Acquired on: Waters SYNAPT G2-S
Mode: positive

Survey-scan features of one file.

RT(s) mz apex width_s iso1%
63 184.9782 7.4e2 20 -
63 265.0242 6.5e2 15 -
63 197.0044 4.8e2 20 -
63 169.9663 4.4e2 43 -
63 153.9121 4.0e2 35 -
63 144.9585 3.8e2 40 -
63 243.0433 3.8e2 40 -
66 207.9680 2.0e3 15 -
66 289.0412 1.6e3 28 -
66 358.0092 1.2e3 28 -
66 135.0033 1.2e3 15 -
66 359.2028 8.6e2 24 -
66 167.9971 8.4e2 15 -
66 242.5618 7.6e2 12 -
66 298.5724 6.8e2 20 -
66 138.9711 6.2e2 25 -
66 170.0131 4.8e2 15 -
66 186.9684 4.8e2 28 -
66 538.1251 4.4e2 20 -
66 144.9816 2.8e2 60 -
71 240.1091 1.2e3 32 -
71 239.9810 9.5e2 23 -
71 300.9967 8.7e2 17 -
71 211.9443 8.4e2 32 -
71 283.0242 7.7e2 17 -
71 262.0900 7.3e2 33 -
71 238.0928 7.0e2 28 -
71 211.0030 5.7e2 20 -
71 123.3002 4.7e2 28 -
71 133.0503 4.4e2 25 -
71 326.0575 3.7e2 32 -
71 408.0356 3.5e2 24 -
75 124.0396 6.9e2 32 -
75 239.9386 4.3e2 35 -
79 132.1022 2.0e3 16 -
79 156.9814 1.4e3 17 -
79 231.0850 1.3e3 21 -
79 249.0610 4.3e2 45 -
83 157.9663 1.4e3 23 -
83 175.9765 1.4e3 16 -
